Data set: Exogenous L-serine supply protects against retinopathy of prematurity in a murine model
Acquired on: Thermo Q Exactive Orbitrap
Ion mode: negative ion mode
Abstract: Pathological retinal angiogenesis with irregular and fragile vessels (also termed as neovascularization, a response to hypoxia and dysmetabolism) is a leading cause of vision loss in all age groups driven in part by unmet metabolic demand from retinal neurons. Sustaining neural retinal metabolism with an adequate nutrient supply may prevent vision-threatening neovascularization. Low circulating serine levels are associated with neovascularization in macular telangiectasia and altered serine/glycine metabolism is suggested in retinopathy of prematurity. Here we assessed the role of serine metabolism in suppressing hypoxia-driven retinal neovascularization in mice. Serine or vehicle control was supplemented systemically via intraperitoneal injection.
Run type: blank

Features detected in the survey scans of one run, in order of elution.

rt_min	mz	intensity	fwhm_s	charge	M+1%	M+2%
4.20	178.097	9.7e3	12	-	-	-
4.22	153.077	1.3e4	24	-	-	-
4.24	143.081	1.1e4	33	-	-	-
4.24	187.107	1.1e4	61	-	-	-
4.24	172.086	1.0e4	17	-	-	-
4.26	157.085	2.0e4	40	-	-	-
4.26	105.032	1.8e4	21	-	-	-
4.26	191.075	1.8e4	37	-	-	-
4.26	217.108	1.7e4	17	-	-	-
4.26	294.110	1.6e4	20	-	-	-
4.26	231.087	1.5e4	18	-	-	-
4.26	144.019	1.3e4	11	-	-	-
4.26	120.031	1.3e4	24	-	-	-
4.26	187.216	1.2e4	5	-	-	-
4.26	154.039	1.2e4	13	-	-	-
4.26	192.096	1.2e4	9	-	-	-
4.26	206.103	1.1e4	11	-	-	-
4.26	91.012	1.1e4	21	-	-	-
4.26	235.974	9.1e3	16	-	-	-
4.26	132.083	9.0e3	20	-	-	-
4.26	88.429	7.8e3	9	-	-	-
4.29	189.040	1.5e4	17	-	-	-
4.29	226.091	1.2e4	18	-	-	-
4.29	100.681	1.2e4	78	-	-	-
4.29	185.065	1.1e4	13	-	-	-
4.29	251.994	1.0e4	13	-	-	-
4.29	254.078	8.3e3	9	-	-	-
4.29	162.049	7.8e3	12	-	-	-
4.31	130.930	1.9e4	69	-	-	-
4.31	83.010	1.5e4	72	-	-	-
4.31	85.003	1.5e4	32	-	-	-
4.31	228.099	1.4e4	101	-	-	-
4.31	203.067	1.4e4	98	-	-	-
4.31	162.085	1.1e4	13	-	-	-
4.31	283.177	8.4e3	16	-	-	-
4.31	309.120	8.1e3	9	-	-	-
4.31	307.916	7.2e3	8	-	-	-
4.33	192.014	1.7e4	21	-	-	-
4.33	148.086	1.2e4	61	-	-	-
4.33	76.957	7.2e3	12	-	-	-
4.35	259.094	1.4e4	73	-	-	-
4.35	150.049	1.1e4	24	-	-	-
4.35	629.251	1.1e4	20	-	-	-
4.35	574.937	1.1e4	9	-	-	-
4.35	262.083	7.2e3	8	-	-	-
4.37	144.047	2.7e4	21	-	-	-
4.37	78.384	1.9e4	16	-	-	-
4.37	73.028	1.3e4	102	-	-	-
4.37	157.314	1.2e4	62	-	-	-
4.37	83.043	1.0e4	13	-	-	-
4.37	305.918	1.0e4	14	-	-	-
4.37	187.217	8.9e3	29	-	-	-
4.40	78.385	2.2e4	26	-	-	-
4.40	84.008	2.1e4	54	-	-	-
4.40	281.114	2.0e4	9	-	-	-
4.40	69.917	1.7e4	46	-	-	-
4.40	88.489	1.7e4	55	-	-	-
4.40	279.110	1.5e4	21	-	-	-
4.40	265.119	1.5e4	27	-	-	-
4.40	121.003	1.5e4	9	-	-	-
4.40	401.076	1.4e4	42	-	-	-
4.40	100.681	1.3e4	89	-	-	-
4.40	78.354	1.3e4	81	-	-	-
4.40	227.092	1.2e4	24	-	-	-
4.40	82.048	1.0e4	17	-	-	-
4.40	201.096	9.4e3	7	-	-	-
4.40	271.130	9.1e3	8	-	-	-
4.40	255.158	8.3e3	22	-	-	-
4.42	111.038	1.5e4	82	-	-	-
4.42	327.190	1.2e4	16	-	-	-
4.42	258.098	8.1e3	8	-	-	-
4.44	187.097	2.5e4	75	-	-	-
4.44	232.119	1.2e4	14	-	-	-
4.44	221.103	1.1e4	17	-	-	-
4.46	163.111	1.7e4	13	-	-	-
4.46	313.174	1.7e4	9	-	-	-
4.46	337.183	1.3e4	13	-	-	-
4.46	166.097	1.1e4	10	-	-	-
4.46	255.306	9.1e3	17	-	-	-
4.46	146.047	8.6e3	20	-	-	-
4.46	69.891	7.9e3	17	-	-	-
4.48	188.020	7.2e3	11	-	-	-
4.53	83.037	1.3e4	37	-	-	-
4.57	396.864	1.6e4	50	-	-	-
4.57	74.023	1.5e4	34	-	-	-
4.57	85.003	1.3e4	9	-	-	-
4.57	256.960	1.2e4	59	-	-	-
4.57	309.152	1.2e4	9	-	-	-
4.57	117.927	1.1e4	8	-	-	-
4.57	224.068	9.7e3	12	-	-	-
4.57	191.106	9.1e3	8	-	-	-
4.57	108.027	8.7e3	14	-	-	-
4.57	353.214	8.3e3	13	-	-	-
4.59	188.064	1.2e4	61	-	-	-
4.61	94.996	1.8e4	26	-	-	-
4.61	204.123	1.1e4	18	-	-	-
4.64	239.067	1.5e4	60	-	-	-
4.64	217.091	1.5e4	39	-	-	-
4.64	183.010	1.4e4	43	-	-	-
4.64	284.125	1.3e4	46	-	-	-
4.64	183.030	1.3e4	13	-	-	-
4.64	135.969	1.2e4	45	-	-	-
4.64	238.108	1.1e4	26	-	-	-
4.64	256.119	1.1e4	37	-	-	-
4.64	154.039	8.7e3	9	-	-	-
4.64	118.992	8.7e3	21	-	-	-
4.66	134.046	2.2e4	13	-	-	-
4.66	134.042	1.8e4	43	-	-	-
4.66	246.098	1.7e4	16	-	-	-
4.66	462.307	1.7e4	9	-	-	-
4.66	78.385	1.6e4	11	-	-	-
4.66	258.110	1.5e4	20	-	-	-
4.66	103.029	1.5e4	25	-	-	-
4.66	115.578	1.5e4	67	-	-	-
4.66	91.012	1.4e4	17	-	-	-
4.66	205.108	1.4e4	93	-	-	-
4.66	147.074	1.4e4	137	-	-	-
4.66	353.956	1.2e4	18	-	-	-
4.66	236.093	1.2e4	105	-	-	-
4.66	109.019	1.2e4	144	-	-	-
4.66	273.109	1.1e4	40	-	-	-
4.66	574.955	1.1e4	8	-	-	-
4.66	254.219	1.1e4	31	-	-	-
4.66	69.918	1.1e4	13	-	-	-
4.66	91.013	1.0e4	20	-	-	-
4.66	279.668	9.7e3	37	-	-	-
4.66	335.901	9.7e3	12	-	-	-
4.66	145.038	9.3e3	18	-	-	-
4.66	629.246	9.1e3	7	-	-	-
4.66	186.085	8.1e3	14	-	-	-
4.68	181.050	3.2e4	13	-	-	-
4.68	135.018	2.1e4	51	-	-	-
4.68	217.108	1.8e4	7	-	-	-
4.68	110.071	1.8e4	74	-	-	-
4.68	174.085	1.7e4	14	-	-	-
4.68	263.104	1.5e4	18	-	-	-
4.68	233.983	1.4e4	30	-	-	-
4.68	279.110	1.4e4	7	-	-	-
4.68	85.039	1.3e4	102	-	-	-
4.68	126.066	1.3e4	33	-	-	-
4.68	341.205	1.2e4	17	-	-	-
4.68	150.996	1.2e4	25	-	-	-
4.68	162.053	1.2e4	10	-	-	-
4.68	132.030	1.2e4	51	-	-	-
4.68	184.069	1.1e4	29	-	-	-
4.68	145.014	1.1e4	28	-	-	-
4.68	195.904	9.0e3	8	-	-	-
4.68	221.103	8.5e3	9	-	-	-
4.68	226.532	7.3e3	21	-	-	-
4.70	94.962	2.4e4	63	-	-	-
4.70	189.040	1.3e4	41	-	-	-
4.70	182.092	9.2e3	21	-	-	-
4.72	128.940	1.6e4	20	-	-	-
4.77	84.709	1.3e4	20	-	-	-
4.79	143.070	9.3e3	32	-	-	-
4.79	906.117	9.2e3	25	-	-	-
4.79	204.933	9.2e3	17	-	-	-
4.81	94.963	1.8e4	12	-	-	-
4.81	574.920	8.3e3	8	-	-	-
4.83	117.027	7.8e3	12	-	-	-
4.85	85.003	1.2e4	24	-	-	-
4.85	88.490	1.2e4	56	-	-	-
4.85	206.103	1.1e4	18	-	-	-
4.88	173.057	2.2e4	28	-	-	-
4.88	254.103	2.1e4	22	-	-	-
4.88	217.072	2.0e4	16	-	-	-
4.88	163.069	1.8e4	39	-	-	-
4.88	108.046	1.7e4	45	-	-	-
4.88	254.115	1.6e4	17	-	-	-
4.88	280.130	1.5e4	18	-	-	-
4.88	294.110	1.5e4	44	-	-	-
4.88	166.097	1.5e4	9	-	-	-
4.88	107.060	1.4e4	112	-	-	-
4.88	145.039	1.4e4	16	-	-	-
4.88	129.031	1.4e4	14	-	-	-
4.88	232.119	1.3e4	29	-	-	-
4.88	150.049	1.3e4	26	-	-	-
4.88	156.030	1.2e4	20	-	-	-
4.88	280.094	1.2e4	9	-	-	-
4.88	209.057	1.2e4	9	-	-	-
4.88	120.031	1.2e4	29	-	-	-
4.88	154.039	1.1e4	7	-	-	-
4.88	132.028	1.1e4	64	-	-	-
4.88	202.080	1.1e4	20	-	-	-
4.88	102.008	1.1e4	22	-	-	-
4.88	277.000	1.0e4	22	-	-	-
4.88	106.079	7.6e3	22	-	-	-
4.88	106.000	7.4e3	5	-	-	-
4.90	151.005	1.6e4	20	-	-	-
4.90	136.990	1.4e4	18	-	-	-
4.92	144.019	1.4e4	41	-	-	-
4.92	235.974	9.2e3	13	-	-	-
4.94	134.045	1.8e4	12	-	-	-
4.94	221.931	1.3e4	62	-	-	-
4.94	158.058	1.1e4	13	-	-	-
4.94	247.094	9.4e3	14	-	-	-
4.94	161.053	9.3e3	16	-	-	-
4.94	204.933	7.6e3	16	-	-	-
4.96	188.020	8.1e3	11	-	-	-
4.99	160.069	2.9e4	48	-	-	-
